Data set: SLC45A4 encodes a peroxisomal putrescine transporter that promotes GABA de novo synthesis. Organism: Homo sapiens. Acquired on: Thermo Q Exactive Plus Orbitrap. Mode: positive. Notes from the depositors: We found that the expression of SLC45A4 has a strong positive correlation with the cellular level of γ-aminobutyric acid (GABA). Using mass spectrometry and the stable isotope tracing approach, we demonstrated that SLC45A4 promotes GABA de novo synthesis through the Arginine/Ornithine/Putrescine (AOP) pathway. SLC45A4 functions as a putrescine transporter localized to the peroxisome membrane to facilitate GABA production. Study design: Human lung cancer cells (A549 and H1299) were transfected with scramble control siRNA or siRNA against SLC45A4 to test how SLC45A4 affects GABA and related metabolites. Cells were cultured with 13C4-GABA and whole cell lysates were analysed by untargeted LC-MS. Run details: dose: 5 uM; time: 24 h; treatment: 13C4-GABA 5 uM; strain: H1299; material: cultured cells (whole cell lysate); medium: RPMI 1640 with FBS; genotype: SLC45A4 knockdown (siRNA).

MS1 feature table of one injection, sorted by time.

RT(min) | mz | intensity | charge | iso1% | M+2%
13.44 | 389.215 | 3.4e4 | - | - | -
13.48 | 85.042 | 3.1e4 | - | - | -
13.49 | 382.866 | 4.9e4 | - | - | -
13.54 | 340.883 | 4.8e4 | - | - | -
13.61 | 284.888 | 1.1e5 | - | - | -
13.81 | 85.042 | 3.3e4 | - | - | -
14.03 | 369.249 | 6.3e4 | - | - | -
14.04 | 220.925 | 1.3e5 | - | - | -
14.05 | 185.128 | 4.7e4 | - | - | -
14.20 | 85.042 | 3.6e4 | - | - | -
14.31 | 85.042 | 3.1e4 | - | - | -
14.46 | 243.157 | 4.3e4 | - | - | -
14.47 | 337.104 | 3.7e4 | - | - | -
14.54 | 85.042 | 3.3e4 | - | - | -
14.63 | 261.109 | 1.0e5 | - | - | -
14.63 | 130.159 | 1.6e5 | - | - | -
14.65 | 384.207 | 3.3e4 | - | - | -
14.89 | 320.896 | 3.1e4 | - | - | -
15.05 | 180.109 | 3.3e4 | - | - | -
15.14 | 189.970 | 3.3e4 | - | - | -
15.15 | 107.967 | 5.9e4 | - | - | -
15.15 | 85.042 | 3.2e4 | - | - | -
15.19 | 85.042 | 3.2e4 | - | - | -
15.28 | 250.891 | 3.1e4 | - | - | -
15.35 | 274.910 | 4.8e4 | - | - | -
15.35 | 384.976 | 3.6e4 | - | - | -
15.40 | 244.932 | 3.9e4 | - | - | -
15.40 | 173.078 | 3.3e4 | - | - | -
15.41 | 157.083 | 3.2e4 | - | - | -
15.41 | 368.945 | 4.6e4 | - | - | -
15.42 | 286.942 | 8.0e4 | - | - | -
15.42 | 316.920 | 3.8e4 | - | - | -
15.47 | 344.900 | 4.1e4 | - | - | -
15.47 | 85.042 | 3.3e4 | - | - | -
15.49 | 302.973 | 1.8e5 | - | - | -
15.56 | 280.954 | 3.7e4 | - | - | -
15.57 | 618.072 | 6.2e4 | - | - | -
15.58 | 502.973 | 4.5e4 | - | - | -
15.58 | 344.984 | 2.7e5 | - | - | -
15.58 | 617.821 | 4.3e4 | 2 | 101 | -
